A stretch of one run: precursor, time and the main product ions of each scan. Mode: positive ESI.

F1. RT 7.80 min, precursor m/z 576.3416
mz,intensity
89.0601,50
103.0756,999
104.0789,53
147.0471,41
147.1014,272
181.0708,73
207.0864,144
239.0945,170
251.1125,97

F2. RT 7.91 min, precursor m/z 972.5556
mz,intensity
89.0601,46
103.0756,999
147.0470,56
147.1014,245
155.0701,150
181.0708,74
207.0865,90
225.0425,72
251.1124,54
972.5494,67

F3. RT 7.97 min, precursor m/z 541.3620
mz,intensity
89.0602,16
91.0578,7
103.0756,60
129.0524,9
133.0875,10
147.1035,8
155.0704,5
193.0970,5
283.2631,7
409.3173,8
427.2928,9
453.3080,14
454.3093,5
541.3607,999

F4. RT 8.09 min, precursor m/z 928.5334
mz,intensity
89.0601,75
91.0579,40
103.0757,999
104.0791,58
147.0470,50
147.1015,225
155.0702,128
173.0806,40
225.0426,88
311.0980,55

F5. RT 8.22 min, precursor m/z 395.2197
mz,intensity
116.9720,357
116.9846,230
131.0000,209
143.0000,127
145.0155,241
157.0156,132
158.9949,311
160.9903,86
167.0363,125
170.9948,154
173.0106,595
174.9898,754
175.0059,162
176.9855,182
177.0054,477
179.0005,119
181.0519,175
185.0106,208
187.0262,226
189.0054,840
191.0009,211
191.0210,205
195.0676,128
199.0261,162
203.0210,276
209.0832,176
213.0417,107
313.1668,293
315.1624,89
331.1772,999
332.1801,235
333.1727,306
349.1878,695
350.1906,179
351.1832,207
367.1982,213

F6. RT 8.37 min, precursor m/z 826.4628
mz,intensity
87.0446,45
89.0602,117
91.0579,51
95.0163,45
103.0757,999
104.0789,46
117.0912,42
133.0859,64
147.0471,94
147.1014,250
225.0426,276
226.0430,54
227.0214,53
237.0789,50
309.2783,63
826.4622,49

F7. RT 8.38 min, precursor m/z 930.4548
mz,intensity
87.0445,47
89.0602,176
91.0578,508
103.0757,815
104.0789,41
117.0912,43
133.0858,109
147.1015,205
155.0701,86
268.9779,114
285.0093,556
286.0093,129
287.0073,45
303.0198,85
355.0695,999
356.0700,354
357.0680,104
373.0800,157
374.0806,47
447.3457,40

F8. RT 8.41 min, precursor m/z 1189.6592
mz,intensity
83.0503,28
87.0451,25
89.0609,64
95.0171,39
103.0756,564
104.0801,32
111.0456,84
133.0870,23
147.0481,24
147.1034,85
149.0730,27
155.0700,338
173.0829,96
217.1104,82
453.3155,28
669.4110,34
777.3651,76
1030.6399,23
1189.6586,999

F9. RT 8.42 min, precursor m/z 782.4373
mz,intensity
87.0446,42
89.0602,90
91.0578,54
103.0756,999
104.0789,47
133.0858,55
147.0470,105
147.1014,246
191.0731,43
225.0426,300
226.0431,58
227.0219,54
237.0787,71
309.2780,43
782.4375,50

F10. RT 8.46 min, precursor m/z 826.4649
mz,intensity
87.0445,41
89.0602,131
91.0578,80
103.0757,999
104.0790,47
115.0755,41
117.0912,42
133.0859,73
147.0470,92
147.1015,250
193.0969,43
225.0426,298
226.0428,51
227.0216,58
237.0787,57
309.2783,137

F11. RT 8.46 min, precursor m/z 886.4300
mz,intensity
87.0445,41
89.0602,183
91.0578,465
103.0757,965
104.0790,53
133.0859,111
147.1014,266
155.0701,84
268.9781,100
285.0092,512
286.0098,122
303.0197,81
309.2784,364
310.2816,65
355.0695,999
356.0701,356
357.0681,126
373.0802,153
374.0809,50
886.4341,45

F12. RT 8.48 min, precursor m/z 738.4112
mz,intensity
89.0602,76
91.0578,48
103.0757,999
104.0790,48
133.0859,44
147.0471,109
147.1014,236
191.0731,42
225.0426,264
226.0430,49
227.0219,47
237.0789,86
738.4115,47

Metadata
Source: Homo sapiens
Mass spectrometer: Q Exactive
Preparation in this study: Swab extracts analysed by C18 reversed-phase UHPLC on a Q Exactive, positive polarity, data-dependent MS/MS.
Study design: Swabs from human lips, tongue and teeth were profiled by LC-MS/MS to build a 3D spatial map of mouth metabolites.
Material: mouth swab
Method: C18 RP-UHPLC, Q Exactive, positive mode
Title: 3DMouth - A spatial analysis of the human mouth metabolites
